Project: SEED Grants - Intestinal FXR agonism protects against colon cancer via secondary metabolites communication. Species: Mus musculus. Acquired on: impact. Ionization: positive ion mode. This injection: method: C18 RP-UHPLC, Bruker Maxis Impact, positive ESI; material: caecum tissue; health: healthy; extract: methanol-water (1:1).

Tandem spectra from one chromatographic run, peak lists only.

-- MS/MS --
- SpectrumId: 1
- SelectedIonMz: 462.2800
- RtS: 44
331.184:0.27
313.175:0.14
279.153:0.32
243.132:0.16
225.122:0.17
185.136:0.18
184.133:1.00
184.095:0.16
138.128:0.14
130.085:0.20

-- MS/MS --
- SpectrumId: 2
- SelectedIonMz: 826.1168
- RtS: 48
623.030:0.12
622.029:1.00
205.096:0.07
189.074:0.04
188.070:0.30

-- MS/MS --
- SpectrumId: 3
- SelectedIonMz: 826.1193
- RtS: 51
623.034:0.14
622.029:1.00
205.097:0.08
189.075:0.04
188.070:0.31

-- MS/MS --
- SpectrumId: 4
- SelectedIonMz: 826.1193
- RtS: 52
623.033:0.13
622.029:1.00
205.097:0.09
189.073:0.03
188.071:0.32

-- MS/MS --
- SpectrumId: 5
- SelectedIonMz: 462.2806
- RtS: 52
331.186:0.12
279.154:0.24
225.121:0.18
188.070:0.41
185.135:0.13
184.133:1.00
146.058:0.13
138.128:0.24
130.086:0.11
128.070:0.08

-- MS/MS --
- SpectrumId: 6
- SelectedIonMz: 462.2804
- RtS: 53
331.184:0.16
279.156:0.23
253.154:0.10
243.133:0.10
225.123:0.11
188.070:0.36
185.136:0.11
184.133:1.00
146.061:0.12
138.128:0.36

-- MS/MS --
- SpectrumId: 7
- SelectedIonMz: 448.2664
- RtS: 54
269.146:0.10
265.138:0.56
239.138:0.11
213.121:0.10
204.122:0.11
188.069:0.19
185.137:0.13
184.133:1.00
138.128:0.31
136.079:0.10

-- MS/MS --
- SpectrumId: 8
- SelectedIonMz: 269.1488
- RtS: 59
269.149:0.89
253.155:0.13
203.006:0.09
190.122:0.10
156.086:0.22
155.080:1.00
146.096:0.15
137.065:0.09
123.010:0.09
109.078:0.13

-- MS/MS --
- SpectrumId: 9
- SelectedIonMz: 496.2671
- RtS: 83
331.186:0.18
279.157:0.19
253.150:0.10
227.141:0.08
225.122:0.18
219.120:0.16
218.117:1.00
172.112:0.13
130.083:0.08
128.072:0.11

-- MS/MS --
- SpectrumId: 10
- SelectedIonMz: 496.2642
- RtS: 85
331.184:0.16
279.156:0.15
269.144:0.07
227.139:0.09
225.122:0.12
219.119:0.13
218.117:1.00
206.114:0.06
204.121:0.06
172.112:0.31

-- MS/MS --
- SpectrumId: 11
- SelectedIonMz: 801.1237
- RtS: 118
705.984:0.10
674.591:0.08
645.004:0.12
644.006:1.00
622.022:0.20
544.994:0.08
394.109:0.08
204.083:0.08
180.094:0.10
180.058:0.08

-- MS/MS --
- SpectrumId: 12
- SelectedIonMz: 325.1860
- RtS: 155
325.189:0.13
194.117:0.88
191.081:0.14
182.093:1.00
181.099:0.12
163.086:0.12
152.108:0.13
138.129:0.22
136.086:0.36
132.076:0.14

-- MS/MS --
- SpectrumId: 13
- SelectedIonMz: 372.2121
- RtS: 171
370.232:0.10
273.150:0.06
211.180:0.25
196.143:0.07
160.060:0.06
156.075:0.07
120.082:0.09
113.117:0.07
112.113:1.00
98.098:0.59

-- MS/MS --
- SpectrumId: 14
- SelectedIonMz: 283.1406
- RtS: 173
283.140:0.13
239.146:0.14
238.135:0.12
237.134:1.00
219.115:0.13
193.108:0.70
185.057:0.12
167.091:0.37
152.085:0.18
151.061:0.15

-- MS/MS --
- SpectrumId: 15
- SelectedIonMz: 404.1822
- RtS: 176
272.122:0.08
261.122:0.53
233.132:0.08
197.066:0.08
196.059:0.31
147.106:0.08
146.097:1.00
130.064:0.12
120.081:0.33
114.056:0.30

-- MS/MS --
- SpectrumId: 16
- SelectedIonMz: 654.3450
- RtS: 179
416.222:0.24
415.219:1.00
285.128:0.08
284.124:0.60
243.131:0.07
240.132:0.13
212.140:0.36
187.069:0.19
155.081:0.30
113.072:0.07

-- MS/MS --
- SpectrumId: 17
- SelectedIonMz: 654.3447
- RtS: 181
416.218:0.23
415.219:1.00
397.206:0.08
302.128:0.08
285.128:0.09
284.122:0.57
243.131:0.20
240.135:0.11
212.140:0.34
155.080:0.17

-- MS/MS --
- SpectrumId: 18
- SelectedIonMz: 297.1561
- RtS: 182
253.130:0.12
251.148:1.00
207.126:0.31
183.085:0.17
182.100:0.17
181.109:0.19
164.084:0.12
158.067:0.12
152.067:0.15
151.062:0.18

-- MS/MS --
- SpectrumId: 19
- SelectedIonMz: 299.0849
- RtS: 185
299.084:0.33
256.099:0.35
255.095:1.00
226.054:0.09
222.111:0.10
221.109:0.11
214.053:0.28
213.049:0.27
211.123:0.20
155.062:0.11

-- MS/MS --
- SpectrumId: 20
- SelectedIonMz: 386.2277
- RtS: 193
273.143:0.15
253.193:0.03
225.195:0.32
197.205:0.03
160.059:0.06
113.116:0.08
112.113:1.00

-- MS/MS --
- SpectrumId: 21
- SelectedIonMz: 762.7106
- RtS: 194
715.142:0.37
714.152:1.00
553.096:0.36
552.094:0.92
408.052:0.58
390.044:0.72
374.067:0.50
325.116:0.33
163.062:0.32
145.049:0.43

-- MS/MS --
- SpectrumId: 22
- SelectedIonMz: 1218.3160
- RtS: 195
1218.314:0.62
1038.252:0.41
877.203:0.48
876.200:1.00
715.149:0.18
714.147:0.49
552.094:0.55
409.058:0.24
408.052:0.90
390.041:0.17

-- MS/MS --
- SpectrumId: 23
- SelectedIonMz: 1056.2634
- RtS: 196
1056.263:0.41
896.224:0.11
894.217:0.17
876.199:0.18
714.148:0.17
553.104:0.09
552.097:0.21
409.059:0.19
408.054:1.00
390.042:0.17

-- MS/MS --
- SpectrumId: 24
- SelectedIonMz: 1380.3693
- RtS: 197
1380.370:0.43
1039.260:0.13
1038.255:0.25
877.204:0.25
876.202:0.62
715.151:0.31
714.150:1.00
552.094:0.25
534.085:0.16
390.043:0.22

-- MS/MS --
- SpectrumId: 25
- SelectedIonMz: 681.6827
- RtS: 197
623.041:0.18
622.028:1.00
553.097:0.15
552.094:0.28
540.001:0.22
408.049:0.17
391.038:0.12
390.045:0.46
374.069:0.18
145.048:0.12

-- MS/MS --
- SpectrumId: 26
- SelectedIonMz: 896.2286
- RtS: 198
896.228:0.39
735.176:0.11
734.176:0.32
714.149:0.05
552.096:0.21
410.052:0.07
409.055:0.20
408.053:1.00
390.042:0.15
348.085:0.11

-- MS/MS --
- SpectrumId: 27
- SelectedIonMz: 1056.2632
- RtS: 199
1056.264:0.62
1038.248:0.13
877.205:0.18
876.200:0.58
715.152:0.14
714.148:0.32
552.093:0.43
409.057:0.19
408.053:1.00
390.044:0.16

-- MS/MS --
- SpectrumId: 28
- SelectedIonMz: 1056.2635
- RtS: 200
1056.266:0.72
878.208:0.21
877.208:0.35
876.201:0.81
714.148:0.54
553.098:0.19
552.096:0.75
409.057:0.20
408.053:1.00
390.043:0.30

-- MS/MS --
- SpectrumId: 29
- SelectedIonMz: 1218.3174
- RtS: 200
1218.318:0.39
1038.257:0.16
877.205:0.20
876.201:0.45
716.153:0.13
715.152:0.30
714.148:1.00
552.094:0.21
534.085:0.17
390.044:0.25

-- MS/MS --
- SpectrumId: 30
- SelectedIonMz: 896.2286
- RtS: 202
896.226:0.48
894.210:0.09
734.173:0.20
714.146:0.12
553.099:0.08
552.096:0.27
409.056:0.26
408.053:1.00
390.042:0.17
348.085:0.14

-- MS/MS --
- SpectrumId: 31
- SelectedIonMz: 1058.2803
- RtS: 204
1058.277:0.67
1056.264:0.21
877.202:0.19
876.203:0.42
715.154:0.44
714.148:1.00
552.094:0.28
534.086:0.29
408.054:0.18
390.043:0.29

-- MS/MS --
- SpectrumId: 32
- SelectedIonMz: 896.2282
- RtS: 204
896.221:1.00
735.179:0.21
734.173:0.53
714.157:0.35
553.102:0.38
552.093:0.59
409.064:0.31
408.052:0.96
390.039:0.32
348.090:0.19

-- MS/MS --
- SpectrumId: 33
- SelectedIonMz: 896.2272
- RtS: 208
896.226:0.93
734.176:0.19
715.149:0.25
714.147:1.00
552.095:0.44
535.087:0.14
534.085:0.44
408.053:0.31
391.045:0.18
390.042:0.87

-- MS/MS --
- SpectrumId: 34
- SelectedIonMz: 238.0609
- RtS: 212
225.127:0.98
189.068:0.79
184.051:0.74
179.067:0.74
164.979:0.76
163.065:0.76
154.070:0.79
149.008:0.81
143.071:0.86
107.053:1.00

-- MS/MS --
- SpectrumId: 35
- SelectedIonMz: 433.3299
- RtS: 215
321.141:0.14
260.180:0.17
259.182:0.39
241.156:0.15
224.063:0.12
190.094:0.10
147.100:0.15
146.097:1.00
129.104:0.15
111.082:0.10

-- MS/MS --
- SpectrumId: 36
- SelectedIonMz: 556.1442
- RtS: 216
556.144:1.00
554.130:0.02
394.082:0.03
393.078:0.17
392.075:0.70
376.072:0.03
375.068:0.19
374.065:0.70
349.089:0.09
348.086:0.55

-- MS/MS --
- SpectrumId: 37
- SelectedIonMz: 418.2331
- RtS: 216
418.233:0.17
295.159:0.17
294.157:1.00
293.148:0.26
249.160:0.42
247.145:0.14
205.100:0.09
193.097:0.63
180.101:0.14
166.086:0.15

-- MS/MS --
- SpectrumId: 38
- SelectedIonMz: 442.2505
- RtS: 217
319.159:0.15
318.156:1.00
211.144:0.10
205.107:0.12
204.102:0.13
200.127:0.09
183.151:0.09
180.100:0.16
162.091:0.10
116.072:0.05

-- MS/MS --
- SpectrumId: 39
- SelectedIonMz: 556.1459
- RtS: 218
556.143:1.00
554.129:0.21
517.360:0.11
393.080:0.34
392.073:0.74
375.068:0.13
374.066:0.95
349.090:0.16
348.085:0.52
215.138:0.08

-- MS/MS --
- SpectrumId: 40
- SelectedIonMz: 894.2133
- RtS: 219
894.210:0.61
715.151:0.32
714.148:0.78
554.099:0.10
553.097:0.28
552.096:1.00
534.090:0.10
408.055:0.16
391.045:0.10
390.044:0.64

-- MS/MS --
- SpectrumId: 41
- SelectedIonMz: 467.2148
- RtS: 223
467.218:1.00
465.139:0.14
464.127:0.09
378.101:0.12
286.128:0.13
285.118:0.08
257.125:0.08
244.119:0.14
195.070:0.09
185.137:0.09

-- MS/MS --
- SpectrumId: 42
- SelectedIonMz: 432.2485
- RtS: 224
432.246:0.32
309.175:0.19
308.172:1.00
307.165:0.35
263.175:0.60
207.112:0.16
205.096:0.33
194.103:0.23
193.097:0.55
166.088:0.14

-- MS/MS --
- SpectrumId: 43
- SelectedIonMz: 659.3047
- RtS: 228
534.246:0.09
429.163:0.07
411.173:0.08
393.178:0.07
342.152:0.21
341.147:1.00
301.158:0.12
191.081:0.12
177.057:0.07
136.074:0.10

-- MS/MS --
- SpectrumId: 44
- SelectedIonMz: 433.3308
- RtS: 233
309.174:0.17
308.173:1.00
307.163:0.13
264.175:0.09
263.176:0.26
205.099:0.13
194.090:0.08
193.096:0.85
180.101:0.08
166.085:0.09

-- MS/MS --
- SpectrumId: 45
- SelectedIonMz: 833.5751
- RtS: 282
390.273:0.20
389.266:1.00
374.275:0.18
373.272:0.65
372.261:0.24
371.256:0.83
356.264:0.20
355.262:0.66
353.244:0.65
335.235:0.17

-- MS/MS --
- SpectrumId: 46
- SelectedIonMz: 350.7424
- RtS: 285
349.087:0.16
348.088:1.00
330.074:0.20
329.067:0.12
302.076:0.17
288.078:0.09
287.071:0.17
275.067:0.10
233.189:0.13
191.118:0.08

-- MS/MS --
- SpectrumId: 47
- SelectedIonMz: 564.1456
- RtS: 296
564.144:1.00
562.328:0.04
562.145:0.06
561.421:0.05
506.136:0.28
505.132:0.70
446.123:0.05
174.077:0.04
140.075:0.06
120.079:0.04

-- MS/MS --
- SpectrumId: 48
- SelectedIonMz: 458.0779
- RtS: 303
447.251:0.07
392.038:0.15
391.044:0.29
390.044:1.00
368.140:0.08
365.059:0.15
364.057:0.47
287.073:0.14
183.105:0.13
131.083:0.08

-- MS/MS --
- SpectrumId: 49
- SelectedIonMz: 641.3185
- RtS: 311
517.241:0.35
516.234:1.00
431.178:0.38
430.164:0.13
429.166:0.44
355.268:0.18
328.140:0.17
303.132:0.16
301.155:0.59
209.128:0.12

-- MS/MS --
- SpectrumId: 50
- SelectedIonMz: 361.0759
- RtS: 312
361.076:0.06
350.090:0.04
349.088:0.19
348.086:1.00
330.075:0.07
328.061:0.06
304.096:0.09
302.081:0.06

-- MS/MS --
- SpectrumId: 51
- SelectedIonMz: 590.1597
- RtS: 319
590.161:1.00
588.167:0.06
533.153:0.10
532.155:0.14
531.150:0.45
529.163:0.05
472.135:0.08
337.112:0.04
285.126:0.04
180.100:0.12

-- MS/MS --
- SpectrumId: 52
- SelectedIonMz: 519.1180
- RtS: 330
519.117:1.00
468.348:0.04
375.069:0.08
374.064:0.42
348.084:0.07
347.081:0.02
337.253:0.04
319.246:0.02
213.164:0.02
144.044:0.06

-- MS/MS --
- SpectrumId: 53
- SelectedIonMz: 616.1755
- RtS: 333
616.177:1.00
614.178:0.08
559.166:0.04
558.165:0.12
557.163:0.40
555.171:0.04
498.155:0.02

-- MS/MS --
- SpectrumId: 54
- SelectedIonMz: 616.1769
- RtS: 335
616.176:1.00
614.182:0.06
559.168:0.03
558.166:0.14
557.163:0.44
556.169:0.01
555.166:0.04
498.150:0.03

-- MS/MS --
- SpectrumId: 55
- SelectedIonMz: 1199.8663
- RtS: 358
808.576:0.09
807.573:0.19
434.295:0.06
433.292:0.24
417.287:0.04
416.284:0.25
415.281:1.00
413.266:0.06

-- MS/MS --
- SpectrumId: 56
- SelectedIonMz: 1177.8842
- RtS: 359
786.595:0.04
785.591:0.09
376.291:0.03
375.289:0.14
359.285:0.04
358.282:0.26
357.278:1.00
339.267:0.07

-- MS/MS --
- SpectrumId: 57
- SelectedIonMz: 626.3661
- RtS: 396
624.035:0.36
623.031:1.00
541.011:0.11
534.321:0.35
390.276:0.13
310.310:0.14
293.301:0.10
292.299:0.65
286.069:0.24
207.004:0.11

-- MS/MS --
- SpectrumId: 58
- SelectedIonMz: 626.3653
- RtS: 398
624.036:0.29
623.030:1.00
541.006:0.11
534.319:0.26
390.275:0.11
310.310:0.15
293.302:0.13
292.298:0.79
286.066:0.21
207.008:0.15

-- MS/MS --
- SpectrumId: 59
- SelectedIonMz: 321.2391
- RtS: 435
321.238:1.00
319.166:0.08
253.129:0.07
241.861:0.08
186.998:0.07
169.007:0.07
158.995:0.09
153.033:0.07
142.978:0.09
95.086:0.14

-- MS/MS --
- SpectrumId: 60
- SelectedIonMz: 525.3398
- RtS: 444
525.338:1.00
374.296:0.04
363.286:0.05
359.290:0.05
353.302:0.05
330.697:0.05
241.193:0.06
207.050:0.04
184.890:0.05
153.011:0.05
